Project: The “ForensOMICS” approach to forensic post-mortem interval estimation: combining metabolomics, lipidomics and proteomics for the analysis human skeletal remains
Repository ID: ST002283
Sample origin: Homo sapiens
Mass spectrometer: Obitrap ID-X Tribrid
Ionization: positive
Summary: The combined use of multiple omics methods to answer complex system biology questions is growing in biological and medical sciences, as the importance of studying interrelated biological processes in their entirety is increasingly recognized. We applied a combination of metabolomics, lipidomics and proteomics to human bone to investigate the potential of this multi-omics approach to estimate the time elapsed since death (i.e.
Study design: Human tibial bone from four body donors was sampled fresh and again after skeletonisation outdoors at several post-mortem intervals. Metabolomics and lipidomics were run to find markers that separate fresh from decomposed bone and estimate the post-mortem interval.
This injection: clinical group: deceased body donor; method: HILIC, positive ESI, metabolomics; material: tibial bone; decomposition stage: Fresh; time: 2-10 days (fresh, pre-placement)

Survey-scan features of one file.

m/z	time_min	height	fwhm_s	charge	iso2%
719.4432	2.11	3.3e5	3	-	-
376.3057	2.11	2.7e5	6	-	-
294.2137	2.11	1.8e5	8	-	-
742.4600	2.11	1.3e5	4	-	-
736.0253	2.12	1.9e5	4	-	-
729.4459	2.12	1.7e5	4	-	-
780.0161	2.12	1.4e5	3	-	-
366.3369	2.12	1.3e5	5	-	-
374.2900	2.13	3.3e5	5	-	-
627.1005	2.13	2.7e5	4	-	-
556.4041	2.13	1.8e5	3	-	-
529.0444	2.13	1.5e5	3	-	-
286.2004	2.13	1.2e5	8	-	-
586.7425	2.14	2.6e5	4	3	-
327.2157	2.14	2.3e5	7	-	-
396.2737	2.14	1.8e5	5	-	-
219.1374	2.14	1.5e5	3	-	-
417.2641	2.15	3.1e5	4	-	-
763.5278	2.15	3.1e5	4	2	-
320.1849	2.15	2.6e5	6	-	-
360.2375	2.15	2.5e5	6	-	-
400.3053	2.15	2.5e5	10	-	-
254.1745	2.15	2.0e5	7	-	-
272.1849	2.15	1.9e5	8	-	-
358.2582	2.15	1.5e5	5	-	-
414.2849	2.15	1.5e5	5	-	-
515.0292	2.15	1.3e5	4	3	-
312.2246	2.15	1.3e5	10	-	-
433.2808	2.16	4.0e5	4	-	-
772.4673	2.16	3.8e5	4	1	-
439.2772	2.16	3.6e5	3	2	-
816.4938	2.16	3.5e5	3	1	-
349.1989	2.16	3.4e5	6	-	-
344.2425	2.16	3.2e5	4	-	-
860.5186	2.16	3.2e5	3	-	-
333.2053	2.16	3.2e5	5	-	-
728.4421	2.16	3.2e5	5	-	-
644.4569	2.16	3.1e5	3	2	-
562.7262	2.16	2.8e5	5	-	-
329.2314	2.16	2.7e5	5	-	-
